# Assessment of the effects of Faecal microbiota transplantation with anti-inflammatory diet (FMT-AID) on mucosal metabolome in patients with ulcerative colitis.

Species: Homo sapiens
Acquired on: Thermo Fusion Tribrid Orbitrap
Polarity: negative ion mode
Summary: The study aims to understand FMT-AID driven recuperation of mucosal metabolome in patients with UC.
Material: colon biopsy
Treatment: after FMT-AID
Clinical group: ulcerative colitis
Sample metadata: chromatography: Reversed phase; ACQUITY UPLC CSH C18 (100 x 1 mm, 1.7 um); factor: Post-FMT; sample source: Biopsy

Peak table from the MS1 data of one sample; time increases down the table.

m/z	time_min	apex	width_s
261.8511	4.75	1.3e4	146
541.2995	4.75	1.2e4	11
383.1940	4.75	9.6e3	11
313.1342	4.78	8.6e4	9
91.0133	4.78	4.4e4	9
376.0666	4.78	3.8e4	60
353.1469	4.78	3.7e4	7
90.9932	4.78	3.1e4	7
364.1017	4.78	1.2e4	7
335.0611	4.78	1.1e4	7
355.1626	4.78	9.8e3	7
201.1133	4.78	7.8e3	16
373.1731	4.78	7.8e3	11
651.3000	4.81	8.8e4	11
251.1137	4.81	6.7e4	9
221.0932	4.81	1.9e4	7
444.2466	4.81	1.8e4	11
343.1626	4.81	1.3e4	7
640.1025	4.81	1.3e4	18
291.8838	4.81	1.1e4	174
537.3155	4.81	1.0e4	7
208.9346	4.81	9.6e3	52
325.1078	4.81	9.5e3	39
478.0673	4.81	9.4e3	94
531.3150	4.84	5.5e4	11
334.1410	4.84	3.4e4	9
374.1571	4.84	2.8e4	7
368.1693	4.84	2.6e4	7
300.1818	4.84	2.3e4	7
403.1447	4.84	1.5e4	9
596.1268	4.84	1.4e4	18
245.0967	4.84	1.1e4	7
588.0754	4.84	9.0e3	123
173.1183	4.84	8.3e3	43
454.2310	4.87	7.3e4	11
549.0880	4.87	6.1e4	57
259.1301	4.87	5.0e4	9
457.5857	4.87	4.1e4	37
513.3409	4.87	1.0e4	9
284.9913	4.87	9.4e3	91
90.9082	4.87	6.0e3	16
345.1781	4.90	5.6e4	11
245.1144	4.90	4.1e4	9
387.0254	4.90	3.3e4	7
404.0155	4.90	3.0e4	7
227.1038	4.90	1.5e4	7
90.9963	4.90	1.1e4	89
315.1676	4.90	1.1e4	7
440.2153	4.90	1.1e4	14
91.0990	4.90	6.0e3	46
87.0450	4.90	5.5e3	9
318.0288	4.93	7.9e4	9
281.0992	4.93	6.2e4	9
254.0802	4.93	5.1e4	7
88.0402	4.93	3.9e4	9
277.1196	4.93	3.9e4	9
464.2503	4.93	3.7e4	7
385.1731	4.93	3.6e4	9
469.2418	4.93	3.0e4	11
437.2143	4.93	2.9e4	7
354.0785	4.93	2.8e4	9
207.0874	4.93	2.8e4	9
348.0615	4.93	2.6e4	7
303.0811	4.93	2.4e4	9
444.1180	4.93	2.4e4	9
412.2204	4.93	2.2e4	9
481.2405	4.93	2.1e4	7
359.1575	4.93	1.6e4	11
352.1039	4.93	1.5e4	7
154.0145	4.93	1.5e4	334
256.0773	4.93	1.4e4	7
88.0039	4.93	1.3e4	440
402.1997	4.93	1.1e4	9
187.9418	4.93	6.6e3	25
218.9635	4.93	6.6e3	28
708.3215	4.96	5.3e4	9
773.3807	4.96	2.6e4	9
90.9947	4.96	2.2e4	11
410.1064	4.96	1.8e4	9
168.0666	4.96	1.2e4	34
73.0293	4.96	1.1e4	218
417.1241	4.99	4.7e4	9
206.0459	4.99	2.5e4	7
219.0776	4.99	2.2e4	12
275.0887	4.99	2.1e4	9
525.3157	4.99	1.5e4	9
458.0873	4.99	1.3e4	39
171.9469	4.99	8.4e3	44
237.9304	4.99	8.1e3	34
248.0778	4.99	7.2e3	28
387.2251	5.02	6.2e4	9
392.1466	5.02	5.2e4	7
438.0746	5.02	4.0e4	48
112.9991	5.02	2.6e4	27
220.0980	5.02	1.8e4	7
627.1335	5.02	1.7e4	36
570.2897	5.02	1.4e4	9
171.0775	5.02	8.5e3	7
258.0055	5.05	2.1e4	80
636.1835	5.05	1.9e4	7
602.3525	5.05	1.7e4	9
462.0671	5.05	1.6e4	103
556.3832	5.05	1.4e4	9
440.8891	5.05	1.2e4	50
169.0506	5.05	9.6e3	66
197.9024	5.05	9.2e3	123
241.8922	5.05	8.4e3	46
657.3218	5.08	2.8e4	9
314.1360	5.08	2.4e4	9
371.1938	5.08	2.1e4	14
161.0818	5.08	1.9e4	14
325.8623	5.08	1.7e4	48
289.8856	5.08	1.3e4	50
384.9356	5.08	9.5e3	34
237.0617	5.08	8.0e3	18
221.0820	5.08	7.3e3	34
286.9085	5.08	6.8e3	34
588.1101	5.11	9.1e4	55
779.3589	5.11	6.4e4	7
424.2204	5.11	4.0e4	9
322.1410	5.11	2.3e4	12
365.8838	5.11	1.9e4	160
550.0916	5.11	1.5e4	50
579.0274	5.11	1.1e4	272
328.9040	5.11	9.9e3	44
461.5939	5.11	8.2e3	11
359.8713	5.11	7.6e3	14
437.9062	5.11	7.2e3	16
421.8836	5.11	7.1e3	9
268.8686	5.11	6.8e3	20
403.8786	5.11	5.5e3	12
239.9031	5.14	9.6e4	194
483.2188	5.14	3.8e4	9
90.9932	5.14	3.0e4	16
288.1567	5.14	2.3e4	12
438.5762	5.14	1.7e4	41
275.8799	5.14	1.7e4	179
406.1622	5.14	1.7e4	7
541.2630	5.14	1.7e4	7
326.1359	5.14	1.5e4	9
89.0336	5.14	1.4e4	148
170.0934	5.14	1.4e4	7
154.0509	5.14	1.2e4	165
597.3370	5.14	1.2e4	9
116.9425	5.14	9.1e3	169
215.9219	5.14	7.6e3	21
162.0488	5.14	6.8e3	18
222.9501	5.14	6.7e3	36
128.9594	5.16	3.0e4	162
346.1622	5.16	2.5e4	18
354.1308	5.16	1.8e4	7
375.8781	5.16	1.2e4	48
160.8926	5.16	8.5e3	92
214.0722	5.16	8.1e3	18
259.9338	5.16	7.9e3	18
162.9823	5.16	7.2e3	20
173.1044	5.16	6.7e3	28
583.2737	5.19	7.8e4	11
189.0768	5.19	3.6e4	11
303.9137	5.19	3.2e4	172
273.0917	5.19	2.2e4	9
449.1792	5.19	2.1e4	9
175.0611	5.19	1.9e4	21
392.1577	5.19	1.7e4	9
251.1039	5.19	1.4e4	11
244.0262	5.19	1.4e4	11
261.0164	5.19	1.2e4	11
650.0523	5.19	1.2e4	117
385.8737	5.19	8.3e3	46
341.1831	5.19	6.9e3	9
336.8910	5.19	6.2e3	14
296.1254	5.22	4.7e4	9
154.0985	5.22	3.6e4	9
200.1041	5.22	3.1e4	9
744.4269	5.22	2.7e4	9
225.8974	5.22	2.2e4	57
217.0943	5.22	2.1e4	9
154.9749	5.22	1.9e4	27
218.9824	5.22	1.8e4	256
373.1731	5.22	1.4e4	14
101.9407	5.22	1.3e4	55
214.0487	5.22	1.2e4	141
506.2007	5.22	1.1e4	20
248.9001	5.22	1.1e4	77
237.9078	5.22	7.9e3	23
228.0643	5.22	7.7e3	66
211.9181	5.22	7.5e3	25
185.0431	5.25	5.5e4	9
202.0333	5.25	2.3e4	7
345.1782	5.25	2.2e4	12
316.1516	5.25	2.2e4	14
307.8907	5.25	1.6e4	53
335.1363	5.25	1.6e4	27
229.8743	5.25	1.4e4	48
446.9060	5.25	1.3e4	32
450.0884	5.25	1.3e4	7
326.9042	5.25	7.2e3	46
369.8612	5.25	7.1e3	41
252.9036	5.25	6.9e3	18
164.8954	5.25	6.1e3	12
